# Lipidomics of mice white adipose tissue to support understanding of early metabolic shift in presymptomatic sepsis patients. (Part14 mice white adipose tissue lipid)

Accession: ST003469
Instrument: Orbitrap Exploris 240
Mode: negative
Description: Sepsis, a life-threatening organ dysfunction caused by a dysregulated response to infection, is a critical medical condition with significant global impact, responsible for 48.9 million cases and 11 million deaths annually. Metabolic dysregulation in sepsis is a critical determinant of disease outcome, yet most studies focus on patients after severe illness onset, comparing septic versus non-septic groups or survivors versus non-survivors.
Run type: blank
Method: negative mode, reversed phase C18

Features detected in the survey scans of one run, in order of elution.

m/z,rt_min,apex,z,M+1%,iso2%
251.787,5.44,2.6e4,-,-,-
783.994,5.45,2.8e4,-,-,-
393.171,5.45,2.6e4,-,-,-
361.889,5.45,2.4e4,-,-,-
227.494,5.45,2.4e4,-,-,-
227.931,5.45,2.3e4,-,-,-
492.831,5.47,2.8e4,-,-,-
566.146,5.47,2.3e4,-,-,-
520.832,5.48,3.1e4,-,-,-
525.867,5.48,2.7e4,-,-,-
569.846,5.48,2.2e4,-,-,-
227.796,5.49,3.2e4,-,-,-
367.906,5.49,2.6e4,-,-,-
225.798,5.50,5.5e4,-,-,-
246.965,5.50,3.5e4,-,-,-
262.857,5.50,3.3e4,-,-,-
247.983,5.50,3.0e4,-,-,-
634.762,5.50,2.6e4,-,-,-
564.831,5.50,2.4e4,-,-,-
291.200,5.52,2.8e4,-,-,-
452.845,5.52,2.2e4,-,-,-
437.814,5.53,3.1e4,-,-,-
309.895,5.53,3.0e4,-,-,-
250.145,5.53,2.4e4,-,-,-
201.822,5.53,2.2e4,-,-,-
272.959,5.54,3.3e4,-,-,-
448.100,5.54,2.5e4,-,-,-
506.132,5.55,3.6e4,-,-,-
213.870,5.55,3.0e4,-,-,-
355.855,5.55,2.2e4,-,-,-
603.810,5.57,2.9e4,-,-,-
229.881,5.57,2.4e4,-,-,-
342.825,5.58,2.8e4,-,-,-
238.932,5.59,2.7e4,-,-,-
210.884,5.59,2.3e4,-,-,-
254.924,5.60,2.8e4,-,-,-
622.857,5.61,3.1e4,-,-,-
203.060,5.61,2.4e4,-,-,-
393.171,5.61,2.3e4,-,-,-
280.825,5.61,2.2e4,-,-,-
774.809,5.61,2.2e4,-,-,-
521.847,5.61,2.2e4,-,-,-
680.756,5.63,3.3e4,-,-,-
576.175,5.64,2.8e4,-,-,-
544.184,5.64,2.4e4,-,-,-
223.899,5.65,3.1e4,-,-,-
281.950,5.65,2.5e4,-,-,-
362.941,5.65,2.3e4,-,-,-
609.827,5.65,2.2e4,-,-,-
564.829,5.67,2.5e4,-,-,-
520.832,5.68,2.8e4,-,-,-
686.773,5.68,2.8e4,-,-,-
628.806,5.69,3.3e4,-,-,-
589.834,5.70,2.6e4,-,-,-
411.881,5.71,2.5e4,-,-,-
563.832,5.71,2.4e4,-,-,-
328.966,5.71,2.2e4,-,-,-
491.360,5.72,3.1e4,-,-,-
304.903,5.72,2.6e4,-,-,-
212.929,5.72,2.5e4,-,-,-
843.007,5.73,3.5e4,-,-,-
201.941,5.73,2.6e4,-,-,-
829.981,5.74,5.3e4,-,-,-
850.039,5.74,5.1e4,-,-,-
831.979,5.74,3.7e4,-,-,-
573.790,5.74,3.3e4,-,-,-
617.226,5.74,2.4e4,-,-,-
564.148,5.74,2.4e4,-,-,-
323.885,5.74,2.3e4,-,-,-
748.745,5.75,3.4e4,-,-,-
305.900,5.75,2.2e4,-,-,-
243.947,5.75,2.2e4,-,-,-
291.200,5.77,3.7e4,-,-,-
755.760,5.77,2.3e4,-,-,-
851.038,5.78,4.3e4,1,54,-
827.983,5.78,4.1e4,1,76,-
541.839,5.78,2.9e4,-,-,-
385.892,5.78,2.7e4,-,-,-
462.879,5.78,2.7e4,-,-,-
258.916,5.78,2.6e4,-,-,-
564.830,5.78,2.4e4,-,-,-
329.085,5.78,2.2e4,-,-,-
848.040,5.79,5.4e4,1,86,-
830.981,5.79,3.5e4,-,-,-
576.802,5.79,3.4e4,-,-,-
417.078,5.80,2.9e4,-,-,-
622.857,5.80,2.7e4,-,-,-
223.848,5.81,2.4e4,-,-,-
238.858,5.81,2.3e4,-,-,-
320.876,5.82,2.6e4,-,-,-
441.892,5.82,2.3e4,-,-,-
381.859,5.83,2.8e4,-,-,-
588.820,5.83,2.8e4,-,-,-
308.935,5.84,2.5e4,-,-,-
362.941,5.85,3.0e4,-,-,-
323.885,5.87,2.9e4,-,-,-
448.100,5.87,2.8e4,-,-,-
324.882,5.87,2.6e4,-,-,-
447.923,5.87,2.4e4,-,-,-
293.884,5.88,3.1e4,-,-,-
